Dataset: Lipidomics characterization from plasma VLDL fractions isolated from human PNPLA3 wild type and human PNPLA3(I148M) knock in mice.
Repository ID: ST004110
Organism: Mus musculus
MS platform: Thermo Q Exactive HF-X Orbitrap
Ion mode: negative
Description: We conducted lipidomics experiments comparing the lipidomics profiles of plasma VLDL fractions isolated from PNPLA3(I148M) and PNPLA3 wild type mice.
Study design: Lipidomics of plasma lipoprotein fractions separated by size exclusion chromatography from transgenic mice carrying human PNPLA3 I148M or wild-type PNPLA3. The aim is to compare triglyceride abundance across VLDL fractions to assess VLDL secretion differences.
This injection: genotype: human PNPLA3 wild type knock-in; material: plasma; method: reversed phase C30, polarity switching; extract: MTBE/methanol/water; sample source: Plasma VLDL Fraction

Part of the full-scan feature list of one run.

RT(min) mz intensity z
23.59 264.934 1.1e5 -
23.59 361.148 1.0e5 -
23.59 249.023 9.6e4 -
23.59 401.926 6.6e4 -
23.60 310.931 1.2e5 -
23.60 506.872 6.8e4 -
23.62 428.964 1.8e5 -
23.62 542.855 1.3e5 -
23.62 358.087 9.8e4 -
23.62 255.110 9.2e4 -
23.62 294.953 8.7e4 -
23.62 586.904 7.3e4 -
23.63 606.849 1.0e5 -
23.63 736.585 9.2e4 -
23.63 521.914 8.1e4 -
23.63 522.912 7.0e4 -
23.65 241.095 1.2e5 -
23.65 276.104 1.1e5 -
23.65 231.048 1.1e5 -
23.65 383.353 8.4e4 -
23.65 835.812 7.2e4 -
23.66 371.169 8.3e4 -
23.66 535.935 5.5e4 -
23.68 586.838 1.0e5 -
23.68 227.093 7.7e4 -
23.69 793.630 1.3e5 -
23.69 248.730 9.7e4 -
23.69 221.154 9.0e4 -
23.71 348.870 1.3e5 -
23.71 498.785 1.2e5 -
23.71 267.010 8.4e4 -
23.71 333.938 8.2e4 -
23.71 375.164 8.1e4 -
23.71 557.503 7.4e4 -
23.72 622.862 7.6e4 -
23.74 384.084 9.2e4 -
23.74 386.130 8.1e4 -
23.74 542.487 7.4e4 -
23.74 325.034 7.2e4 -
23.75 362.876 1.1e5 -
23.75 468.451 8.3e4 -
23.75 544.967 7.3e4 -
23.77 500.906 1.1e5 -
23.77 492.856 8.5e4 -
23.77 440.419 7.4e4 -
23.77 308.916 7.1e4 -
23.78 248.829 1.1e5 -
23.78 341.158 6.5e4 -
23.79 710.650 1.1e5 -
23.79 246.121 1.0e5 -
23.79 243.103 1.0e5 -
23.79 578.869 8.6e4 -
23.79 646.856 8.0e4 -
23.81 756.945 1.0e5 -
23.81 427.156 1.0e5 -
23.81 229.916 8.9e4 -
23.81 421.942 8.9e4 -
23.81 213.099 8.5e4 -
23.82 344.091 1.1e5 -
23.82 225.897 9.5e4 -
23.82 588.834 8.9e4 -
23.82 608.846 7.9e4 -
23.82 266.910 6.9e4 -
23.84 702.588 9.1e4 -
23.87 523.510 1.7e5 -
23.87 779.749 9.5e4 -
23.87 565.557 8.4e4 -
23.88 384.949 1.4e5 -
23.88 250.159 1.2e5 -
23.88 594.964 1.2e5 -
23.88 570.890 1.1e5 -
23.90 325.185 1.8e5 -
23.90 572.888 1.0e5 -
23.91 455.411 1.4e5 -
23.91 317.966 1.1e5 -
23.91 249.116 1.0e5 -
23.91 511.474 8.6e4 -
23.91 258.121 8.5e4 -
23.91 737.581 8.0e4 -
23.93 358.087 1.1e5 -
23.93 229.108 8.6e4 -
23.93 298.116 6.5e4 -
23.95 224.810 1.7e5 -
23.95 253.089 1.2e5 -
23.95 402.985 9.6e4 -
23.95 724.873 7.3e4 -
23.97 399.960 1.0e5 -
23.97 231.048 8.8e4 -
23.97 315.142 7.2e4 -
23.98 514.922 1.0e5 -
23.98 852.965 9.7e4 -
23.98 303.132 8.4e4 -
23.98 202.918 7.6e4 -
23.98 622.861 7.2e4 -
24.00 344.091 8.6e4 -
24.00 229.938 7.6e4 -
24.01 384.083 1.1e5 -
24.01 362.876 1.0e5 -
24.01 702.588 8.9e4 -
24.01 482.467 8.0e4 -
24.01 494.971 6.5e4 -
24.01 255.110 6.1e4 -
24.03 224.806 1.9e5 -
24.03 248.829 1.2e5 -
24.03 570.517 7.0e4 -
24.04 371.901 1.6e5 -
24.04 285.968 8.2e4 -
24.04 385.134 7.2e4 -
24.06 498.785 1.6e5 -
24.06 213.099 8.9e4 -
24.06 736.586 7.7e4 -
24.06 551.542 7.4e4 -
24.07 838.949 1.5e5 -
24.07 793.630 1.2e5 -
24.07 840.946 1.1e5 -
24.09 542.486 7.9e4 -
24.09 304.127 7.8e4 -
24.09 446.907 7.4e4 -
24.09 394.976 7.0e4 -
24.10 371.169 1.0e5 -
24.10 375.164 9.1e4 -
24.10 229.916 9.1e4 -
24.10 510.497 8.3e4 -
24.12 482.958 1.5e5 -
24.12 327.093 1.0e5 -
24.12 556.872 9.1e4 -
24.13 243.103 8.6e4 -
24.13 325.034 7.7e4 -
24.13 727.649 7.2e4 -
24.14 486.423 1.1e5 -
24.14 427.157 9.7e4 -
24.14 724.690 9.4e4 -
24.16 565.557 1.0e5 -
24.16 249.023 9.0e4 -
24.16 294.953 8.2e4 -
24.16 454.435 7.8e4 -
24.17 329.158 1.2e5 -
24.17 724.874 7.3e4 -
24.19 570.890 1.2e5 -
24.19 439.889 8.9e4 -
24.19 466.944 8.9e4 -
24.19 557.504 8.0e4 -
24.19 301.524 7.1e4 -
24.19 204.970 6.7e4 -
24.19 430.975 5.7e4 -
24.20 472.936 1.1e5 -
24.20 399.960 6.4e4 -
24.22 202.918 1.2e5 -
24.22 264.934 1.2e5 -
24.22 756.946 1.1e5 -
24.22 620.864 9.7e4 -
24.22 362.876 8.4e4 -
24.22 221.154 8.1e4 -
24.22 290.111 7.8e4 -
24.22 539.506 7.6e4 -
24.23 314.109 1.2e5 -
24.25 257.126 1.1e5 -
24.25 625.577 9.3e4 -
24.25 588.835 7.9e4 -
24.26 551.542 1.0e5 -
24.26 511.474 7.8e4 -
24.26 229.937 7.4e4 -
24.26 401.925 6.5e4 -
24.28 219.098 1.2e5 -
24.28 385.939 1.1e5 -
24.28 249.150 1.1e5 -
24.28 467.948 9.8e4 -
24.28 355.124 8.7e4 -
24.28 255.110 8.4e4 -
24.28 556.872 7.2e4 -
24.28 371.169 6.2e4 -
24.29 248.826 1.0e5 -
24.29 852.965 8.2e4 -
24.29 440.420 8.2e4 -
24.29 297.082 8.1e4 -
24.30 743.596 1.4e5 -
24.30 294.179 1.1e5 -
24.30 257.940 1.1e5 -
24.30 262.990 1.1e5 -
24.30 606.849 1.1e5 -
24.30 426.951 1.0e5 -
24.30 500.906 9.6e4 -
24.30 486.423 7.3e4 -
24.32 798.607 1.6e5 -
24.32 719.587 1.2e5 -
24.32 247.796 1.1e5 -
24.32 713.621 1.0e5 -
24.32 231.049 8.8e4 -
24.32 522.911 8.6e4 -
24.33 346.872 1.4e5 -
24.33 230.041 1.0e5 -
24.33 249.214 8.6e4 -
24.33 327.093 8.1e4 -
24.33 249.023 7.6e4 -
24.35 200.919 1.1e5 -
24.35 304.127 1.0e5 -
24.35 352.854 9.4e4 -
24.35 586.838 8.3e4 -
24.35 490.963 6.5e4 -
24.36 736.586 1.2e5 -
